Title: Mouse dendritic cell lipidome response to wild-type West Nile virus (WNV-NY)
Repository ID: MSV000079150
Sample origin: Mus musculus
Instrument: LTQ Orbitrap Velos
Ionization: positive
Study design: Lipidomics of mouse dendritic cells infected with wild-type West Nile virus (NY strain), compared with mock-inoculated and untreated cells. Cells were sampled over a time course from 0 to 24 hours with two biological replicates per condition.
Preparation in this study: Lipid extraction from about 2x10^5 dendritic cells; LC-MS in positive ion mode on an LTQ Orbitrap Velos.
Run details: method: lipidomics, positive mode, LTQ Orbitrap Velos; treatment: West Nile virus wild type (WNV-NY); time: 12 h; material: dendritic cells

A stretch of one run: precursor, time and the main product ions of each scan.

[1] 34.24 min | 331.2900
strong (>30%): 98.985 108.046 175.017
medium (5-30%): 115.937 115.957 123.118 176.992 276.186 306.308 313.257 315.937 329.157

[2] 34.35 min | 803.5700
strong (>30%): 219.100 220.108 786.362
medium (5-30%): 221.166 357.852 465.387 506.174 522.277 560.979 618.447 729.869 730.601 747.531 785.058

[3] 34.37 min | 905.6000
strong (>30%): 304.275 604.680 623.892 624.638 735.957 764.886 849.602 887.678
medium (5-30%): 553.101 619.477 711.529 779.122 806.191 826.127

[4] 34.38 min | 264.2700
strong (>30%): 247.227
medium (5-30%): 95.094 135.161 149.170 151.151 163.192 177.099 191.220
weak (<5%): 121.162 124.120 125.054 139.169 141.083 183.194

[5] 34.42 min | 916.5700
strong (>30%): 635.346
medium (5-30%): 579.319 899.505
weak (<5%): 627.375 634.382 636.756 643.240 776.103 845.388 851.486 855.886 865.441 882.221 898.404

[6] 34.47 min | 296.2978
strong (>30%): 128.080 142.111 156.112 170.104 184.148 198.160 212.234 226.232 247.220 265.255 279.266
medium (5-30%): 135.158 261.267 278.260

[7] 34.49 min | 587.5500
strong (>30%): 370.230 447.183 569.518 570.586
medium (5-30%): 249.094 305.211 306.318 375.299 446.081 471.323 477.239 515.388 531.379 543.160

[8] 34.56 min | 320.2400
strong (>30%): 223.045 264.067 302.364 303.287 318.193
medium (5-30%): 147.079 165.046 203.224 220.199 245.191 250.273 263.067 284.196 291.942

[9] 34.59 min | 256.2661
strong (>30%): 88.093 116.089 214.136 238.224
medium (5-30%): 139.182 144.073 158.189 163.139 172.199 181.140 220.153 221.191 224.204 239.210

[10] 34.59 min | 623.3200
strong (>30%): 623.323
medium (5-30%): 433.158 434.161 435.164
weak (<5%): 147.118 148.122 190.169 245.000 295.113 296.115 377.095 378.098 566.257 567.258

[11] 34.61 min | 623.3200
strong (>30%): 417.186 433.211 434.211 435.203 511.233 566.336 567.297
medium (5-30%): 336.200 337.251 361.128 377.176 378.125 454.177 510.237

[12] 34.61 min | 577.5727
strong (>30%): 95.086 97.102 109.102 122.935 123.117 135.119 185.779 247.239 265.256 275.243 306.377 321.688 355.669 468.140

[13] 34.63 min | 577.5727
strong (>30%): 265.325 296.307 436.471 505.604 555.817 559.409 560.603
medium (5-30%): 239.288 297.215 449.680 521.239 541.623 549.379 569.246

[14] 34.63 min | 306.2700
strong (>30%): 306.269
weak (<5%): 178.082 277.241 285.356 289.183

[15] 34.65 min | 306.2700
strong (>30%): 271.330 289.338
medium (5-30%): 142.127 150.042 166.210 178.982 188.020 201.198 222.226 248.151 288.238 297.264 301.158
weak (<5%): 262.286

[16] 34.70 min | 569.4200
strong (>30%): 288.226
medium (5-30%): 429.043 458.217 459.167 497.340 513.334 551.377 552.417 569.415
weak (<5%): 250.983 296.131 457.242 471.150 560.949

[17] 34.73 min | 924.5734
strong (>30%): 643.389
medium (5-30%): 463.246 606.306 621.162 709.390 739.043 783.240 784.116 868.566 871.392 880.502 906.640 908.149 915.967

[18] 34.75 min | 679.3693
strong (>30%): 398.248 623.361
medium (5-30%): 177.120 184.043 470.029 478.507 505.448 622.262 635.756 647.311 656.958 661.469 662.459 670.980

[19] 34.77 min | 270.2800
strong (>30%): 158.154 252.255
medium (5-30%): 177.208 200.250 215.197 253.193
weak (<5%): 88.115 130.167 137.172 151.102 212.210 214.170 220.247 254.294

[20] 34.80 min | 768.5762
strong (>30%): 184.075 319.112 375.176
medium (5-30%): 95.087 117.056 147.119 311.297 341.306 431.239 627.540
weak (<5%): 97.102 119.087 246.945 263.051

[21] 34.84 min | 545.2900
strong (>30%): 435.188 527.407
medium (5-30%): 325.263 404.279 461.856 487.399 489.362 513.435 528.550
weak (<5%): 264.219 317.352 379.207 381.326 405.110

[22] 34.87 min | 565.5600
strong (>30%): 282.226 283.264 284.263
medium (5-30%): 266.292 509.275
weak (<5%): 248.303 249.290 265.300 267.331 271.243 281.299 285.216 309.376 335.198

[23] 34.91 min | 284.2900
strong (>30%): 249.249 267.251
medium (5-30%): 247.237 266.287
weak (<5%): 123.166 128.130 136.123 139.183 165.149 171.085 186.154 200.244 214.249 225.274

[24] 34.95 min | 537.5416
strong (>30%): 256.266 282.282
medium (5-30%): 95.087 109.102 123.119 149.046 211.021 254.251 282.056 299.065 299.310 300.064 310.314 345.981

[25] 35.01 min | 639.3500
strong (>30%): 527.191 583.254
medium (5-30%): 393.089 394.094 395.095 526.189 582.252
weak (<5%): 331.134 337.026 339.032 358.206 387.196 433.158 471.126

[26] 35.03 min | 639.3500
strong (>30%): 583.317
medium (5-30%): 582.326 622.365
weak (<5%): 358.344 433.212 526.410 527.260 581.616 584.255 621.429 630.385

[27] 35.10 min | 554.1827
strong (>30%): 537.449
medium (5-30%): 536.254
weak (<5%): 199.185 299.361 343.258 392.242 426.064 481.372 482.576 498.431 508.711 518.280 522.524 538.453

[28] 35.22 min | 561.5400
strong (>30%): 280.061 282.301 451.207 526.419 531.396 543.607 544.553
medium (5-30%): 231.076 263.250 280.991 450.074 466.389 550.396 553.565

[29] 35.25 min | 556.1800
strong (>30%): 500.439 538.360 539.536
medium (5-30%): 257.926 280.233 311.328 313.053 413.445 435.458 498.718 499.480 521.518 537.745 548.055

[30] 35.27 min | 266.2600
strong (>30%): 247.236 248.255
medium (5-30%): 81.087 95.089 109.119 111.109 123.071 135.095 149.114 150.148 151.161 152.141 163.111 177.195
